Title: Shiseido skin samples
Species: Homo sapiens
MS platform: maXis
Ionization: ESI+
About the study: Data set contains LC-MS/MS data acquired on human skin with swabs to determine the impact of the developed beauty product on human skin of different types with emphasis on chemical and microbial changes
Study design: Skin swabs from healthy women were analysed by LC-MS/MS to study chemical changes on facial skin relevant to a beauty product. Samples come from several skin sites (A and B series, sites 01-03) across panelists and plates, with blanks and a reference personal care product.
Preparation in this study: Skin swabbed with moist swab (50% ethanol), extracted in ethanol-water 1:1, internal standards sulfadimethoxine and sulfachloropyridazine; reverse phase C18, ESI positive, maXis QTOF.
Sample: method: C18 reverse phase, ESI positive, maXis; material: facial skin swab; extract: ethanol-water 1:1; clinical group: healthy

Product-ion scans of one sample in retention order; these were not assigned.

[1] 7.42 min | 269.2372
125.0970; 26
153.1273; 41
163.1475; 67
165.1611; 38
171.1378; 40
181.1705; 27
195.1790; 30
227.0920; 32
251.2355; 100
252.2412; 42

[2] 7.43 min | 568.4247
103.0744; 8
255.2318; 100
256.2352; 24

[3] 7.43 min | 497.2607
95.0022; 62
143.0811; 51
226.9245; 63
331.1674; 100
351.3092; 47
428.2077; 48
441.2214; 42
442.2103; 63
460.3219; 42
495.3319; 65

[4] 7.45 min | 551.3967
103.0877; 15
197.1389; 13
255.2310; 100
256.2467; 18
367.3362; 24
394.3238; 12
454.9397; 14
476.2599; 16
509.0844; 14
537.9886; 19

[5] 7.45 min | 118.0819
106.4967; 29
118.0841; 100

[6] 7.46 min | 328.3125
169.1227; 81
239.0642; 90
252.2363; 100
285.0716; 63
290.8948; 86
295.3012; 98
308.8994; 45
310.0764; 86
312.1800; 66

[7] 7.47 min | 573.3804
255.2255; 45
269.1107; 56
277.2567; 52
283.1018; 50
306.8498; 61
312.2989; 100
420.2433; 43
491.3163; 47
507.3186; 43
536.9899; 52

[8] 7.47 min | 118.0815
100.0084; 17
105.6994; 4
118.0852; 100

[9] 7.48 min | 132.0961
99.5075; 100
109.0208; 90
110.5116; 93

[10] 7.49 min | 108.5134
89.5074; 41
98.0133; 100
98.5123; 46
99.5110; 8
108.5145; 43

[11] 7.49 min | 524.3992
165.1129; 8
241.1207; 5
255.2306; 100
256.2336; 7
298.1864; 8
467.3557; 6
487.0997; 5
498.4887; 5
521.2348; 4
522.3753; 4

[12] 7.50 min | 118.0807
102.6102; 100

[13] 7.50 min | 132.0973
86.0992; 100
87.9423; 25
100.0116; 65

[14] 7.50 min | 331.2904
99.0580; 68
147.0829; 89
162.9055; 66
241.1050; 44
310.8867; 71
313.2054; 55
313.3033; 100
315.1260; 71
329.2401; 50
329.3241; 70

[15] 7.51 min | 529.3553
123.1146; 100
132.1047; 95
173.1118; 84
244.9086; 87
269.9194; 64
285.1636; 52
340.9348; 64
461.3538; 79
474.7366; 67
482.3607; 53

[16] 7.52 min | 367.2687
123.1195; 100
145.0980; 64
183.0142; 81
282.8784; 83
287.1414; 26
325.1960; 46
356.6598; 40
365.3149; 35

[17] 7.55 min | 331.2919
153.0925; 53
167.1263; 91
220.8873; 67
232.0878; 62
243.1254; 86
245.2285; 74
271.1279; 60
271.1734; 54
313.2879; 100
329.1902; 79

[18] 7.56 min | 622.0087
156.0805; 69
179.1279; 69
210.9205; 100
225.9217; 46
252.9348; 65
354.7061; 74
386.7533; 67
403.7182; 64
477.3630; 46
620.3981; 85

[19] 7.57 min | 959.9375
218.0802; 100
222.1586; 56
300.8780; 86
386.2043; 69
398.8064; 63
437.3325; 58
561.3448; 59
575.8242; 88
678.9291; 87
709.5220; 57

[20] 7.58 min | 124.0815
107.0524; 5
107.0665; 4
124.0853; 100

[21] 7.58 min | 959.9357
80.9556; 77
261.2274; 87
375.2362; 74
505.2359; 74
570.3726; 72
697.8890; 71
825.9736; 60
869.5475; 72
957.8758; 86
958.0060; 100

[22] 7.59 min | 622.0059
267.9460; 60
268.9267; 75
289.9427; 62
290.9263; 90
366.8742; 74
393.9736; 88
413.9744; 75
520.3300; 88
619.4678; 75
620.4052; 100

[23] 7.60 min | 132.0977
85.0350; 19
86.0965; 100
86.1457; 5
108.5242; 9
110.5146; 33
117.5116; 20

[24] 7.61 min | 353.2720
97.0458; 76
148.9566; 70
179.1068; 60
193.1933; 60
313.2981; 67
331.2328; 60
332.2270; 100
334.3109; 59
335.2428; 71
351.2826; 55

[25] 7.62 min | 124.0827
123.0912; 27
123.9602; 10
124.0353; 12
124.0871; 100

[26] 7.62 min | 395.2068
189.0042; 50
191.0213; 31
216.0603; 32
284.1335; 33
351.1877; 36
367.2007; 100
372.2100; 36
373.2163; 35
377.3202; 33
393.2948; 81

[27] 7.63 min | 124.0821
90.5302; 8
124.0853; 100

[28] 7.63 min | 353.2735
80.9447; 21
127.0855; 38
308.8964; 26
313.2061; 25
331.2155; 100
340.3487; 16
347.0056; 25
351.2037; 25

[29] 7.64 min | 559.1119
133.0847; 57
177.1086; 100
213.1095; 78
332.1823; 56
341.2592; 73
373.1011; 61
377.2130; 62
519.0209; 77
551.8876; 68
556.3864; 76

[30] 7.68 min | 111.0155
91.9391; 68
99.0131; 100
109.0151; 69

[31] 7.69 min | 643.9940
89.0582; 46
133.0789; 74
233.1556; 100
255.0928; 61
321.2076; 52
382.0453; 45
441.9265; 92
482.6707; 45
607.1672; 49
641.4521; 89

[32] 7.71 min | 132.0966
86.0964; 100
111.0236; 82
115.9653; 33
117.9587; 21
126.9549; 42

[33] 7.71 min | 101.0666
100.0213; 16
101.0706; 100

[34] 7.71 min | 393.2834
118.8547; 21
185.0110; 86
236.1467; 21
301.7009; 60
353.2842; 100
367.1960; 76
369.2816; 94
391.1917; 56

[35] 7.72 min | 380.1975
172.9867; 20
185.0133; 27
189.0058; 74
227.0718; 20
235.0979; 22
339.1795; 31
339.2227; 20
357.1930; 100
358.1890; 19
359.1806; 57

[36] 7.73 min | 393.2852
166.8536; 26
187.0266; 100
309.9631; 12
327.2199; 45
336.2315; 26
339.2156; 37
357.2285; 49
357.3143; 37
391.0085; 66
391.2082; 39

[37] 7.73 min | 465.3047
132.9730; 53
153.0556; 52
184.8886; 68
325.1993; 61
329.2884; 78
335.2527; 57
342.2271; 56
357.2265; 53
439.1507; 100
463.2076; 56

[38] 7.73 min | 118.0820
88.8443; 2
118.0855; 100

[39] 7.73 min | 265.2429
95.0861; 100
121.1015; 86
191.1734; 78
213.0980; 19
226.8798; 19
226.9057; 23
248.2457; 98

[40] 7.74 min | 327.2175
166.1728; 81
195.8160; 14
249.2490; 55
279.8969; 100
284.2715; 47
284.3052; 31
306.1891; 68
311.1836; 55

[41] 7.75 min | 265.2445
137.1392; 26
163.1460; 25
242.9115; 27
247.2411; 100
248.9828; 5
249.1817; 23

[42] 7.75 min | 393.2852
127.1070; 100
149.0220; 70
270.0751; 91
271.2379; 21
279.8882; 40
316.0982; 53
321.2195; 89
364.1591; 65
367.1894; 29
367.4254; 18

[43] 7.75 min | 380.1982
177.9543; 28
187.0045; 30
199.0201; 27
245.0721; 25
335.1742; 32
338.6865; 25
339.1847; 75
357.1952; 100
358.1970; 57
359.1948; 27

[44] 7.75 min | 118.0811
99.5088; 12
107.6619; 4
111.7389; 2
118.0850; 100

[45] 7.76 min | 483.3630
81.0702; 85
142.9755; 69
159.1362; 87
167.0022; 86
196.1777; 75
312.2937; 71
342.8470; 77
385.1865; 75
391.9157; 74
481.3571; 100

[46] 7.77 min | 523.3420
191.1800; 65
192.0054; 87
208.1668; 82
212.0917; 81
277.2122; 55
352.3245; 63
480.4673; 100
503.9673; 66
521.3464; 99
521.3988; 47

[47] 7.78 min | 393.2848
212.8841; 18
217.0347; 61
278.1443; 49
327.2246; 100
374.1821; 50
374.2281; 50

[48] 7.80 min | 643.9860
103.0776; 70
132.9936; 60
336.0811; 66
420.2460; 76
484.3925; 66
489.2904; 100
545.6624; 62
606.2845; 58
624.7661; 58
629.3841; 62

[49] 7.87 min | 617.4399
89.0599; 43
109.0640; 38
360.8399; 41
451.2695; 37
476.0016; 38
496.2494; 41
513.7316; 49
568.7985; 48
583.5515; 38
615.4463; 100

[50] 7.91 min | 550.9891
171.9349; 31
237.1032; 33
407.3172; 25
481.9788; 31
527.9987; 42
537.0089; 100
537.9962; 53
540.5066; 26
548.9950; 24
549.1575; 28

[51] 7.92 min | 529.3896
140.0685; 86
173.0224; 63
193.0493; 74
215.8940; 100
250.1273; 51
449.1028; 49
453.3383; 55
469.3793; 66
481.2232; 74
495.3926; 61

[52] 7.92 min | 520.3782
123.0295; 33
198.1470; 29
272.1865; 100
353.8139; 28
400.8654; 31
424.7512; 37
476.9431; 42
496.7101; 31
498.5006; 34
517.2256; 30

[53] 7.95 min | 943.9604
395.0422; 100
409.2887; 73
424.9833; 56
445.2322; 92
458.3262; 61
489.2310; 67
527.0143; 74
572.7402; 69
784.6431; 55
895.5842; 72

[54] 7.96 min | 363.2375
82.9428; 49
122.1423; 20
138.9028; 73
149.0166; 43
179.1735; 77
249.1525; 100
295.9342; 56
320.8279; 40
360.3611; 47

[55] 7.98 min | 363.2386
80.9460; 40
89.0595; 24
158.9647; 62
162.9056; 41
226.9508; 100
244.8414; 51
252.1051; 41
256.8197; 48
301.8953; 41
361.2272; 42

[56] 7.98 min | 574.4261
127.0761; 78
184.1287; 62
219.0647; 54
229.9266; 88
432.2527; 68
485.2083; 55
532.1671; 65
539.5001; 77
548.8066; 53
571.4301; 100

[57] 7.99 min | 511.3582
179.0812; 34
189.1774; 24
213.1599; 32
245.0455; 24
262.8290; 25
346.9369; 27
394.0899; 26
451.3549; 100
453.9574; 26
467.7809; 33

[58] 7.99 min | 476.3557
156.1355; 91
194.1118; 85
201.1796; 60
210.1929; 59
364.2540; 62
367.8021; 100
411.2440; 56
427.3682; 84
428.2980; 56
474.3207; 87

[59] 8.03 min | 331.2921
77.0047; 40
90.9739; 43
125.1367; 40
139.0650; 40
163.1477; 30
195.8934; 31
301.2541; 38
313.2964; 100
314.2752; 30
329.2412; 32

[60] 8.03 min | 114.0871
110.5096; 100

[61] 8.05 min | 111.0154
97.0100; 50
100.0093; 100
106.0131; 47

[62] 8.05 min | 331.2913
95.0141; 64
162.9159; 58
203.1782; 56
248.8905; 53
261.2267; 56
275.2707; 51
313.2896; 100
314.3034; 46
316.3089; 54
329.1874; 51

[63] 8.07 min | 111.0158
83.9476; 13
88.0031; 61
97.0052; 81
98.0085; 100
106.0111; 52

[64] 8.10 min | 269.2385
107.0847; 56
113.0985; 25
135.1152; 27
171.1271; 7
219.2133; 100
229.1431; 26
237.2227; 21
238.2262; 11

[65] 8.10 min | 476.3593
181.1361; 100
233.1047; 84
240.9185; 80
246.8436; 82
253.0498; 95
285.0381; 88
321.2298; 93
422.8165; 86
435.0411; 97
458.3602; 84

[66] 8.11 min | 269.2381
82.9460; 24
111.1233; 21
121.0996; 27
150.1343; 22
219.2064; 78
230.0810; 20
237.2199; 100
245.8803; 24
250.1297; 22
251.9129; 36

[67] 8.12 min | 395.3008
174.8989; 59
203.0206; 89
300.8673; 100
349.7537; 87
355.2711; 40
361.3022; 88
377.3337; 98
393.2955; 77

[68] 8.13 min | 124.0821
123.0911; 14
124.0370; 7
124.0850; 100
124.1142; 2

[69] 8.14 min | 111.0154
88.0010; 58
91.0042; 73
100.0092; 100

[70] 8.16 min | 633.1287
266.9998; 62
299.1975; 59
332.2179; 63
371.1002; 95
373.1030; 60
374.0980; 79
375.0942; 69
482.7592; 75
493.3456; 100
585.5427; 75

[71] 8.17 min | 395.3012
163.1443; 62
203.0550; 38
227.0496; 48
265.9236; 97
313.9926; 12
329.2396; 100
353.2819; 59
354.2935; 56
380.3123; 50
393.2485; 55

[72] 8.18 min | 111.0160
96.0082; 47
98.0083; 84
98.9502; 45
99.9756; 10
100.0068; 100
100.1332; 16
109.0170; 62

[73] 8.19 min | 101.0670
101.0694; 100
101.1158; 19

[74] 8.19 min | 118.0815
117.1001; 15
118.0842; 100
118.1040; 14

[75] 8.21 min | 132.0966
86.0957; 100
87.0968; 35
95.9475; 52
103.9889; 8
108.9760; 20
116.9734; 20
124.0752; 19

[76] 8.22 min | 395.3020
115.1114; 74
165.1646; 74
175.1130; 94
353.2731; 61
373.2043; 55
374.9013; 65
376.2608; 55
376.7126; 39
393.2153; 86
393.3027; 100

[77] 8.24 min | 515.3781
254.9796; 11
258.9889; 14
286.0370; 11
313.2740; 11
371.2796; 100
372.2783; 29
372.9648; 15
466.9654; 14
497.3812; 12
498.3897; 16

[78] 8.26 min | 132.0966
86.0917; 27
91.0073; 57
100.0121; 100
115.9703; 46
116.0312; 19
116.9734; 50
118.0231; 55
132.0991; 100

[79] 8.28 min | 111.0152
91.0109; 92
98.9609; 100
106.0101; 28

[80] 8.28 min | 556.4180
121.1001; 62
123.1127; 53
155.1320; 65
176.1543; 91
198.1493; 54
205.0754; 58
233.1531; 62
308.2218; 100
527.4833; 51
554.3668; 90

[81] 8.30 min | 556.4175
137.1375; 30
149.1264; 26
154.1234; 18
166.1673; 19
301.0569; 25
308.2177; 39
315.1590; 22
334.2755; 100
372.2307; 18
542.5078; 27

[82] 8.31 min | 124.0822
83.0586; 100
85.8973; 15
107.0593; 50
115.9597; 68

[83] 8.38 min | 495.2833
90.9759; 75
162.9030; 18
189.1092; 76
198.0722; 61
299.2683; 98
302.8199; 100
317.0406; 28
413.2735; 79
468.2624; 88
479.3954; 43

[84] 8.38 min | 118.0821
88.4498; 100
109.6937; 100

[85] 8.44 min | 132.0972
86.0954; 100
97.0067; 50
100.0117; 59
112.0171; 87

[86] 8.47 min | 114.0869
113.0686; 31
114.0905; 100

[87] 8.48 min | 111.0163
97.9525; 100
98.9597; 40

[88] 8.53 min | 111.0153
91.0120; 100
99.8602; 25

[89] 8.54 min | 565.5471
117.0854; 44
249.1573; 43
282.2787; 100
282.3159; 48
283.2749; 62
299.3062; 52
310.3113; 98
311.3236; 93
327.3281; 55
415.0179; 37

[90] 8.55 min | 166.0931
116.9718; 60
123.0865; 60
124.0881; 100

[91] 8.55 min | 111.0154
101.0159; 42
107.0119; 66
109.0151; 100

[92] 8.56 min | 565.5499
243.2576; 12
281.2894; 21
282.2804; 50
283.2928; 16
299.3030; 29
309.3253; 15
310.3127; 100
342.7842; 16
344.7681; 20
547.4860; 12

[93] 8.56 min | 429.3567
157.1000; 69
159.1164; 100
161.0917; 53
291.1322; 53
299.1262; 64
304.8289; 57
309.2806; 48
360.8616; 50
392.7505; 43
404.8499; 54

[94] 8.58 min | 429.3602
159.1180; 71
189.1293; 100
227.1753; 65
243.2137; 67
275.2706; 75
282.8198; 77
351.2945; 73
394.3414; 63
427.2571; 69
427.3785; 68

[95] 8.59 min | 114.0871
97.0981; 22
114.0877; 100

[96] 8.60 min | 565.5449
281.2915; 12
282.2799; 100
283.2805; 39
309.3238; 29
310.3108; 78
311.3116; 31
324.1994; 9
327.3374; 13
328.3419; 14
415.0390; 9

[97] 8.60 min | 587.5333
137.1321; 95
184.8894; 100
297.2769; 41
327.3430; 60
336.8742; 51
450.2939; 47
467.7741; 84
525.6418; 70
568.9313; 64
584.4042; 51

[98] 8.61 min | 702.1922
163.0471; 40
177.0773; 37
281.0500; 40
299.0577; 62
341.0127; 72
355.0723; 100
359.0286; 81
372.1013; 55
445.1189; 50
520.1440; 46

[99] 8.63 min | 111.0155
100.9753; 100

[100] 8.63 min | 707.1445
202.0287; 41
290.0115; 39
321.2385; 51
378.9893; 42
405.2066; 40
467.3940; 44
505.0962; 40
588.7043; 50
602.6650; 41
705.5007; 100

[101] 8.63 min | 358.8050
118.0750; 9
164.9297; 34
190.8997; 100
222.9682; 21
246.7213; 5
322.8086; 24

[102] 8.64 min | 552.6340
117.9538; 31
120.0877; 32
170.0305; 32
410.0923; 45
438.8066; 32
527.9889; 60
528.4963; 30
528.9925; 37
536.9922; 100
550.6224; 42

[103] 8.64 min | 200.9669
133.9720; 86
176.9987; 100
177.9531; 68
179.8969; 19

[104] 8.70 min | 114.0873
114.0665; 14
114.0918; 100

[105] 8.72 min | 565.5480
281.2962; 22
282.2779; 86
283.2846; 21
299.3084; 20
300.3086; 11
309.3251; 11
310.3111; 100
311.3145; 18
327.3348; 20
547.0007; 4

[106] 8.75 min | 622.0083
184.8902; 41
269.9327; 40
285.8151; 61
331.9512; 64
393.9683; 100
413.9855; 36
442.7703; 42
490.9309; 40
599.5213; 41
620.3825; 38

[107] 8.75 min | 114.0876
113.0660; 19
114.0893; 100

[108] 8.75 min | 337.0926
247.8785; 36
269.8633; 54
293.0670; 100
298.6798; 24
307.0422; 74
335.3073; 77

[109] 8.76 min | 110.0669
99.5099; 100
100.9542; 15
108.5157; 31
110.0705; 85

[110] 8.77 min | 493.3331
134.0163; 69
158.9654; 69
165.0486; 46
217.7983; 50
286.8061; 70
324.2219; 43
327.0480; 100
356.0354; 52
378.2317; 44
474.7244; 83

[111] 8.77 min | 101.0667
81.4672; 100

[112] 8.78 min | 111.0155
94.0624; 100

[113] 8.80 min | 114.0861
113.0709; 20
113.1060; 16
114.0889; 100
114.1109; 8

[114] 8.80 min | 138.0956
84.0430; 28
93.0265; 7
103.9963; 7
119.0596; 27
138.0971; 100

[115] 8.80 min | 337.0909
178.8744; 100
250.1363; 76
269.8555; 69
277.1219; 99
277.3467; 17
320.1932; 76

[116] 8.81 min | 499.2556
183.0076; 61
242.8450; 55
284.8104; 100
284.8355; 46
294.9391; 72
357.9295; 45
366.1589; 67
369.8110; 47
471.0179; 42
481.7983; 87

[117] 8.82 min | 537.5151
149.0428; 10
161.8985; 9
281.2960; 35
282.2785; 100
283.2849; 29
299.3022; 27
300.3126; 14
408.9745; 9
422.2391; 11
483.3551; 10

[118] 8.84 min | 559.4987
215.1167; 88
227.0897; 41
249.1549; 76
304.9849; 91
308.2242; 100
309.7343; 95
342.7759; 80
360.7708; 63
401.7612; 60
492.7527; 83
